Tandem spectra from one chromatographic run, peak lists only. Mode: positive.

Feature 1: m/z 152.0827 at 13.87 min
mz | abundance %
:-: | :-:
87.866 | 9
110.073 | 12
111.080 | 7
118.968 | 14
119.971 | 7
122.084 | 9
124.087 | 19
128.962 | 9
135.058 | 6
135.928 | 7
152.080 | 100

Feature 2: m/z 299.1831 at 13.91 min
mz | abundance %
:-: | :-:
82.946 | 8
141.070 | 6
162.907 | 3
168.068 | 10
181.093 | 4
184.872 | 4
187.149 | 5
190.125 | 5
195.138 | 8
220.209 | 7
229.070 | 4
233.955 | 5
253.181 | 19
255.132 | 4
265.080 | 5
293.981 | 5
297.129 | 5
299.181 | 100

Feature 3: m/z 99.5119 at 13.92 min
mz | abundance %
:-: | :-:
88.003 | 53
96.072 | 4
97.009 | 100
97.111 | 11
98.005 | 25

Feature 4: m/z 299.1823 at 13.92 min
mz | abundance %
:-: | :-:
107.967 | 8
117.067 | 7
119.954 | 4
131.014 | 6
157.973 | 5
164.905 | 7
167.078 | 8
193.079 | 5
196.138 | 4
213.894 | 6
216.111 | 8
225.221 | 5
229.198 | 6
267.117 | 7
275.977 | 5
279.149 | 5
295.810 | 4
297.169 | 6
299.180 | 100

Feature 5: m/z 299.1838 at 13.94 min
mz | abundance %
:-: | :-:
85.026 | 7
123.088 | 6
125.023 | 6
145.078 | 4
189.002 | 5
195.115 | 4
212.947 | 7
216.885 | 5
240.101 | 4
243.890 | 8
253.189 | 14
259.126 | 5
297.119 | 6
299.183 | 100

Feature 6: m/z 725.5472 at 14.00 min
mz | abundance %
:-: | :-:
86.094 | 3
124.999 | 8
129.070 | 4
146.982 | 3
153.089 | 3
165.106 | 3
169.084 | 3
184.073 | 100
185.074 | 3
189.110 | 4
241.112 | 4
279.273 | 4
337.265 | 3
337.279 | 3
361.279 | 5
362.276 | 4
364.264 | 12
365.275 | 3
383.136 | 3
443.865 | 3
542.490 | 21
543.504 | 8
583.503 | 3
666.487 | 5
685.441 | 12
686.448 | 7
706.697 | 3
725.540 | 12

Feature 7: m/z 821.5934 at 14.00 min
mz | abundance %
:-: | :-:
86.096 | 8
124.999 | 10
146.982 | 13
177.864 | 4
184.073 | 100
185.082 | 6
509.259 | 4
599.504 | 4
622.451 | 4
627.526 | 4
634.535 | 6
637.514 | 8
638.516 | 4
640.598 | 8
649.535 | 4
650.530 | 5
677.542 | 4
760.485 | 4
773.511 | 4
804.562 | 15
805.561 | 4
806.578 | 5
810.604 | 10
811.609 | 7
817.512 | 4
817.595 | 5
819.589 | 4
819.613 | 5

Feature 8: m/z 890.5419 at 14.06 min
mz | abundance %
:-: | :-:
86.095 | 23
87.970 | 6
146.982 | 38
163.011 | 6
164.989 | 6
184.073 | 8
227.080 | 6
244.187 | 6
305.987 | 6
395.396 | 6
489.240 | 6
527.326 | 8
603.517 | 6
627.535 | 18
649.518 | 90
650.522 | 39
651.522 | 13
652.587 | 9
726.399 | 6
773.500 | 22
774.507 | 12
775.536 | 12
789.599 | 6
832.577 | 60
833.591 | 27
835.593 | 9
887.544 | 8
890.535 | 100

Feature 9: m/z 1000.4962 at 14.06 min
mz | abundance %
:-: | :-:
86.097 | 4
87.099 | 5
97.100 | 4
117.072 | 5
146.956 | 5
146.982 | 19
156.955 | 6
184.070 | 9
235.133 | 5
263.136 | 8
453.138 | 6
470.276 | 6
489.243 | 11
517.040 | 5
608.462 | 5
627.540 | 18
649.516 | 46
650.515 | 22
650.569 | 5
752.564 | 5
773.508 | 17
774.497 | 10
804.542 | 9
832.585 | 100
833.578 | 18
834.624 | 7
836.672 | 5
874.628 | 5

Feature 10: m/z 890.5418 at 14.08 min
mz | abundance %
:-: | :-:
81.072 | 6
100.073 | 7
106.964 | 7
146.983 | 40
185.076 | 6
226.965 | 7
267.281 | 6
305.980 | 12
427.282 | 5
448.414 | 7
465.228 | 7
502.273 | 6
536.190 | 7
580.281 | 10
627.547 | 18
628.536 | 6
649.517 | 83
650.516 | 34
651.524 | 18
692.512 | 6
773.431 | 6
773.515 | 32
773.585 | 5
774.518 | 15
832.586 | 68
833.595 | 26
888.501 | 7
890.539 | 100

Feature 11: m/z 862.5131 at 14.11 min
mz | abundance %
:-: | :-:
146.981 | 100
147.978 | 22
149.063 | 23
158.987 | 24
184.075 | 35
241.114 | 21
268.005 | 19
275.992 | 21
337.285 | 34
419.966 | 27
597.514 | 22
604.553 | 22
621.480 | 38
621.499 | 48
623.509 | 28
677.543 | 25
746.495 | 22
804.559 | 50
805.542 | 36
806.563 | 23
832.597 | 24
858.547 | 22
858.584 | 39
859.498 | 27
859.600 | 46
859.708 | 21
860.556 | 22
860.610 | 42

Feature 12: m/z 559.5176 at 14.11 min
mz | abundance %
:-: | :-:
80.945 | 4
130.097 | 5
135.100 | 5
139.014 | 5
154.989 | 5
156.036 | 10
166.062 | 6
211.128 | 8
213.921 | 7
214.026 | 5
236.875 | 5
253.067 | 10
254.109 | 7
255.210 | 6
278.073 | 7
288.155 | 7
333.180 | 5
395.201 | 7
411.194 | 5
425.085 | 8
431.934 | 6
493.906 | 7
499.321 | 7
521.027 | 6
526.322 | 5
545.258 | 6
547.502 | 6
559.521 | 100

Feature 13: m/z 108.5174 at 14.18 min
mz | abundance %
:-: | :-:
99.523 | 100

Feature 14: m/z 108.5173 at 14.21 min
mz | abundance %
:-: | :-:
83.786 | 64
100.512 | 100

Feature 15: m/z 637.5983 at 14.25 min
mz | abundance %
:-: | :-:
101.071 | 100
102.068 | 8
110.102 | 8
123.039 | 6
157.100 | 6
167.183 | 9
179.016 | 8
207.128 | 6
240.120 | 7
281.292 | 11
282.277 | 23
286.927 | 5
290.999 | 7
299.850 | 5
309.840 | 5
311.293 | 12
373.895 | 7
409.227 | 8
434.747 | 11
452.969 | 8
468.843 | 7
474.953 | 7
509.006 | 7
537.560 | 6
552.785 | 7
635.157 | 5
635.341 | 7
635.650 | 5

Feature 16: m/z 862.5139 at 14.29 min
mz | abundance %
:-: | :-:
104.995 | 14
136.081 | 16
146.981 | 100
153.130 | 21
182.093 | 22
184.072 | 36
283.994 | 15
297.091 | 15
452.726 | 14
462.854 | 15
542.494 | 26
599.511 | 15
621.495 | 29
641.016 | 16
666.475 | 24
675.535 | 16
719.458 | 15
733.518 | 16
734.548 | 21
804.551 | 34
805.559 | 29
832.584 | 21
858.768 | 19
859.588 | 37
860.531 | 16
860.622 | 26
860.943 | 19
862.505 | 86

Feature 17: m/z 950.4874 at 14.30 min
mz | abundance %
:-: | :-:
86.097 | 26
125.001 | 15
146.982 | 87
184.074 | 42
233.872 | 9
237.215 | 9
247.041 | 10
305.986 | 11
455.329 | 9
575.523 | 9
579.528 | 10
599.496 | 15
649.528 | 28
651.540 | 9
651.582 | 9
723.376 | 9
780.569 | 19
782.560 | 76
783.574 | 35
784.586 | 18
804.549 | 12
832.578 | 100
833.591 | 32
834.583 | 10
838.497 | 12
943.816 | 9
948.545 | 12
950.497 | 12

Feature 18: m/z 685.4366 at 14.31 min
mz | abundance %
:-: | :-:
152.084 | 12
184.073 | 13
195.091 | 9
206.227 | 6
207.028 | 7
209.080 | 7
233.226 | 12
239.082 | 9
245.040 | 12
273.152 | 9
285.004 | 8
296.094 | 10
307.145 | 12
308.335 | 7
329.939 | 11
365.195 | 11
368.764 | 12
373.244 | 9
387.073 | 7
395.171 | 12
403.173 | 11
523.279 | 6
532.477 | 13
540.975 | 11
646.572 | 11
683.327 | 8
683.502 | 8
685.434 | 100

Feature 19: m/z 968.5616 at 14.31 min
mz | abundance %
:-: | :-:
86.097 | 8
146.981 | 50
184.078 | 26
186.135 | 11
187.148 | 11
203.885 | 11
254.987 | 8
264.268 | 12
341.304 | 11
577.513 | 13
578.525 | 11
621.495 | 19
627.547 | 9
629.549 | 10
649.513 | 39
650.517 | 25
773.505 | 10
782.568 | 11
799.611 | 8
804.580 | 9
804.626 | 10
805.553 | 10
805.594 | 13
807.565 | 9
832.583 | 100
833.593 | 39
834.596 | 9
968.573 | 8

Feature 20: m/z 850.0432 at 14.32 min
mz | abundance %
:-: | :-:
87.097 | 10
146.981 | 40
162.957 | 9
184.084 | 20
191.087 | 13
227.922 | 9
229.936 | 14
243.948 | 14
305.989 | 10
312.271 | 11
478.322 | 13
560.538 | 9
564.964 | 10
580.315 | 9
599.491 | 17
633.576 | 13
652.498 | 10
723.499 | 20
751.597 | 15
779.544 | 18
782.512 | 13
782.569 | 17
783.566 | 15
792.610 | 9
795.559 | 16
808.003 | 100
846.516 | 9
847.653 | 14

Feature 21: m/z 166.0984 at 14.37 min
mz | abundance %
:-: | :-:
80.948 | 17
107.064 | 11
110.982 | 11
123.057 | 16
123.073 | 8
124.086 | 86
137.084 | 10
148.087 | 22
166.100 | 100

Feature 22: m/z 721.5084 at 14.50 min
mz | abundance %
:-: | :-:
121.103 | 4
124.999 | 4
146.982 | 6
159.115 | 3
160.117 | 4
184.074 | 38
190.925 | 3
272.200 | 3
322.180 | 4
327.074 | 3
361.273 | 6
364.253 | 5
383.134 | 4
439.201 | 3
498.347 | 4
542.488 | 29
543.493 | 7
551.331 | 4
663.437 | 5
664.453 | 7
666.492 | 11
667.429 | 3
685.435 | 100
686.438 | 13
686.834 | 4
703.446 | 4
718.544 | 11
719.560 | 8

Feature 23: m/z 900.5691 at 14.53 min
mz | abundance %
:-: | :-:
143.089 | 4
146.982 | 40
184.072 | 21
226.952 | 8
305.978 | 6
578.522 | 6
599.501 | 7
627.530 | 11
645.493 | 12
646.481 | 7
648.569 | 4
649.517 | 54
650.522 | 22
760.578 | 5
766.574 | 8
769.487 | 7
773.501 | 24
774.510 | 8
782.562 | 15
783.569 | 13
828.550 | 25
829.570 | 10
832.577 | 100
833.583 | 31
834.594 | 14
835.685 | 4
861.790 | 5
900.566 | 37

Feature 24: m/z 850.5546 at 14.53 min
mz | abundance %
:-: | :-:
136.998 | 5
146.981 | 75
184.071 | 14
189.115 | 7
467.256 | 6
504.348 | 5
577.518 | 23
578.525 | 6
599.502 | 31
600.511 | 13
651.551 | 6
666.490 | 6
723.500 | 18
724.494 | 6
725.547 | 7
779.525 | 10
782.458 | 6
782.569 | 100
783.571 | 45
784.569 | 19
785.579 | 6
792.581 | 6
794.604 | 10
808.011 | 26
808.991 | 5
848.548 | 23
848.648 | 8
850.551 | 38

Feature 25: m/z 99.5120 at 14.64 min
mz | abundance %
:-: | :-:
78.998 | 14
79.997 | 3
82.065 | 2
83.999 | 5
84.993 | 2
88.003 | 82
89.000 | 4
92.998 | 4
97.009 | 100
98.005 | 20

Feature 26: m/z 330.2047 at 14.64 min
mz | abundance %
:-: | :-:
124.086 | 54
132.859 | 4
148.086 | 9
165.115 | 42
189.122 | 5
194.864 | 7
202.902 | 4
207.126 | 100
208.128 | 15
209.103 | 4
216.965 | 4
217.883 | 5
230.145 | 7
236.897 | 5
250.861 | 5
258.863 | 10
259.853 | 5
276.874 | 11
281.910 | 6
282.850 | 5
286.885 | 10
290.884 | 5
302.270 | 7
308.890 | 6
309.917 | 5
314.899 | 5
328.078 | 5
330.203 | 14

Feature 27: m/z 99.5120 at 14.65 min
mz | abundance %
:-: | :-:
78.999 | 13
79.997 | 4
83.997 | 6
84.994 | 2
88.004 | 85
89.001 | 16
93.002 | 3
97.010 | 100
98.005 | 22

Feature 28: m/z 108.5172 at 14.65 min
mz | abundance %
:-: | :-:
75.945 | 13
78.997 | 17
88.003 | 100
93.011 | 17
96.918 | 5
97.009 | 46
98.011 | 52
106.015 | 13

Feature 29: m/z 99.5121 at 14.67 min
mz | abundance %
:-: | :-:
78.999 | 15
79.996 | 2
83.996 | 6
88.004 | 66
89.001 | 12
97.009 | 100
98.007 | 27

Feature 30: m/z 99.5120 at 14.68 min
mz | abundance %
:-: | :-:
78.998 | 14
79.997 | 2
83.997 | 5
88.004 | 53
89.002 | 11
97.009 | 100
98.006 | 22

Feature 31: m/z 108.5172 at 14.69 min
mz | abundance %
:-: | :-:
84.002 | 14
85.002 | 7
87.002 | 20
88.004 | 80
93.955 | 13
94.010 | 15
96.007 | 20
97.010 | 100
98.015 | 75
98.963 | 9
106.016 | 31
107.006 | 13

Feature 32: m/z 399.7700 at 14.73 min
mz | abundance %
:-: | :-:
102.094 | 7
129.108 | 8
162.946 | 9
163.016 | 9
176.953 | 8
188.914 | 9
191.084 | 8
202.110 | 10
219.053 | 8
249.984 | 7
250.145 | 10
321.214 | 12
331.215 | 19
332.214 | 11
335.194 | 11
336.188 | 8
337.200 | 21
339.219 | 100
340.228 | 12
354.110 | 8
357.197 | 8
357.238 | 21
358.239 | 8
377.997 | 9
379.260 | 9
380.262 | 11
389.260 | 9
399.772 | 8

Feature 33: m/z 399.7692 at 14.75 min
mz | abundance %
:-: | :-:
123.013 | 9
124.996 | 8
128.986 | 9
157.895 | 9
158.930 | 12
163.013 | 11
166.909 | 8
184.075 | 9
198.966 | 11
202.109 | 13
229.010 | 11
284.873 | 9
296.192 | 9
309.952 | 10
318.180 | 14
321.215 | 24
331.219 | 12
332.219 | 8
336.196 | 10
337.197 | 16
339.075 | 9
339.221 | 100
347.858 | 9
357.234 | 16
358.234 | 13
359.292 | 11
372.374 | 10
399.767 | 34

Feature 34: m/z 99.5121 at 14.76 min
mz | abundance %
:-: | :-:
76.935 | 8
78.000 | 16
83.995 | 11
87.002 | 27
88.003 | 73
88.024 | 12
89.001 | 15
89.015 | 12
94.005 | 13
96.011 | 27
97.010 | 86
97.030 | 100
97.992 | 19
98.007 | 35

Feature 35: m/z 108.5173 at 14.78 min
mz | abundance %
:-: | :-:
77.999 | 35
82.996 | 24
87.004 | 100
91.950 | 14
96.010 | 33
96.034 | 20
97.029 | 49
99.007 | 24
105.039 | 48
106.013 | 11
106.036 | 84

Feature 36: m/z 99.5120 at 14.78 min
mz | abundance %
:-: | :-:
79.002 | 46
81.016 | 12
82.998 | 14
85.023 | 14
87.004 | 54
87.024 | 14
88.004 | 82
88.027 | 11
89.004 | 14
94.028 | 30
96.009 | 18
97.009 | 100
97.029 | 86
97.992 | 13

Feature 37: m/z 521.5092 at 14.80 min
mz | abundance %
:-: | :-:
84.959 | 10
150.967 | 9
206.928 | 8
236.960 | 7
250.939 | 6
273.959 | 6
313.315 | 7
321.929 | 8
383.253 | 9
402.884 | 6
417.784 | 6
420.809 | 6
426.353 | 6
433.911 | 7
435.434 | 6
442.493 | 6
442.986 | 7
456.805 | 6
466.804 | 8
480.483 | 6
493.118 | 7
498.488 | 41
498.993 | 14
499.494 | 11
507.498 | 100
507.688 | 8
507.999 | 13
508.495 | 9

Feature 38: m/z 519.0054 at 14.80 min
mz | abundance %
:-: | :-:
150.966 | 6
158.927 | 6
185.953 | 11
188.915 | 6
232.923 | 10
250.941 | 7
299.926 | 6
325.805 | 8
369.070 | 8
396.299 | 6
416.853 | 7
433.939 | 8
436.291 | 7
438.317 | 7
451.500 | 13
451.922 | 7
453.794 | 6
454.511 | 7
489.517 | 9
498.495 | 83
498.985 | 8
501.172 | 6
504.079 | 6
507.499 | 100
507.987 | 13
510.007 | 12
516.463 | 7
516.512 | 16

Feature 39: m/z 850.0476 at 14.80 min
mz | abundance %
:-: | :-:
84.960 | 5
132.995 | 6
174.000 | 5
175.992 | 6
185.946 | 4
227.930 | 5
236.964 | 5
245.936 | 10
247.931 | 9
299.924 | 5
366.171 | 5
451.951 | 5
488.837 | 5
523.955 | 7
543.969 | 9
550.388 | 4
624.674 | 5
630.886 | 5
675.975 | 8
694.009 | 5
701.000 | 4
724.745 | 5
797.858 | 5
807.996 | 100
808.997 | 15
809.029 | 15
848.008 | 5
850.046 | 14

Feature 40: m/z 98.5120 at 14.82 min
mz | abundance %
:-: | :-:
81.962 | 7
82.997 | 7
86.007 | 9
87.004 | 100
87.031 | 7
88.005 | 9
88.024 | 7
90.951 | 9
92.951 | 8
93.903 | 2
96.009 | 57
96.031 | 7
97.009 | 25

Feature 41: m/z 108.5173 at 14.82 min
mz | abundance %
:-: | :-:
81.042 | 10
82.997 | 31
87.003 | 89
95.880 | 7
96.009 | 100
98.017 | 37
105.015 | 10
105.038 | 45
106.033 | 14

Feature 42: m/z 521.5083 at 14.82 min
mz | abundance %
:-: | :-:
95.008 | 21
149.944 | 9
150.966 | 9
175.986 | 17
187.963 | 10
247.936 | 11
268.918 | 9
311.254 | 9
320.808 | 9
321.925 | 15
324.970 | 9
330.957 | 10
335.802 | 10
395.479 | 14
398.941 | 11
407.840 | 9
421.672 | 9
451.496 | 24
451.998 | 10
453.949 | 9
454.943 | 9
489.496 | 13
498.491 | 54
507.498 | 100
507.996 | 39
510.002 | 10
516.503 | 10
517.487 | 9

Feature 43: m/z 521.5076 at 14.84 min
mz | abundance %
:-: | :-:
150.969 | 6
161.132 | 5
176.945 | 5
225.917 | 5
228.908 | 6
320.908 | 4
338.834 | 5
353.029 | 4
391.723 | 5
439.772 | 4
441.795 | 5
451.498 | 10
454.932 | 8
455.012 | 4
457.854 | 4
466.267 | 5
480.477 | 5
489.667 | 4
498.492 | 63
498.992 | 25
499.509 | 6
507.500 | 100
507.999 | 17
508.508 | 6
509.495 | 5
510.000 | 12
510.867 | 5
519.003 | 7

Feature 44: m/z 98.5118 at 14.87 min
mz | abundance %
:-: | :-:
77.999 | 44
79.021 | 4
79.992 | 4
82.998 | 6
86.009 | 4
87.004 | 100
88.021 | 6
96.009 | 80
96.033 | 10
97.009 | 24

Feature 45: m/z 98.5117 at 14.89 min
mz | abundance %
:-: | :-:
77.998 | 14
87.004 | 100
88.006 | 8
96.010 | 67
97.009 | 4

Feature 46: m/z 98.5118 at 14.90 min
mz | abundance %
:-: | :-:
77.999 | 19
82.996 | 3
86.007 | 4
87.004 | 100
88.006 | 4
95.011 | 3
96.009 | 81
97.010 | 4

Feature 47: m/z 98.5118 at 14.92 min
mz | abundance %
:-: | :-:
77.998 | 18
79.000 | 4
82.996 | 3
87.003 | 100
90.948 | 2
95.012 | 3
96.009 | 71
97.011 | 7

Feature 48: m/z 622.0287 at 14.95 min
mz | abundance %
:-: | :-:
191.956 | 2
227.922 | 3
246.920 | 2
267.940 | 2
269.939 | 4
285.949 | 2
287.949 | 1
291.944 | 2
309.956 | 2
311.948 | 2
316.954 | 1
329.961 | 1
331.952 | 2
349.964 | 2
351.962 | 3
373.961 | 1
393.973 | 3
394.958 | 1
413.972 | 4
415.976 | 2
441.400 | 1
455.989 | 2
475.994 | 6
477.991 | 6
540.006 | 13
540.999 | 2
558.007 | 2
622.030 | 100

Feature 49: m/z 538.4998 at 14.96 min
mz | abundance %
:-: | :-:
95.006 | 19
115.959 | 14
247.011 | 12
324.289 | 12
324.916 | 11
339.982 | 13
382.795 | 14
390.722 | 14
395.487 | 16
402.769 | 10
424.469 | 13
442.481 | 11
453.228 | 13
466.763 | 17
469.294 | 16
475.098 | 12
498.991 | 11
500.869 | 12
501.007 | 18
501.843 | 14
507.497 | 11
510.000 | 100
510.502 | 25
517.984 | 11
519.005 | 41
527.004 | 18
536.015 | 11
538.507 | 20

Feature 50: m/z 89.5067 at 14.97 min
mz | abundance %
:-: | :-:
77.003 | 5
77.999 | 14
81.936 | 7
82.000 | 4
82.997 | 2
86.009 | 6
87.004 | 100
88.007 | 3

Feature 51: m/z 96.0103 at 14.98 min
mz | abundance %
:-: | :-:
77.998 | 11
82.996 | 8
86.006 | 5
87.004 | 100
87.110 | 3
96.008 | 46

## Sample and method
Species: Homo sapiens
Instrument: maXis 4G
Preparation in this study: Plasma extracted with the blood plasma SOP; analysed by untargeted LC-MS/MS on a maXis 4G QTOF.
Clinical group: liver cirrhosis
Material: blood plasma
Title: Nobel twin study blood plasma
Keywords: blood, serum, twins, NAFLD, Cirrhosis
Repository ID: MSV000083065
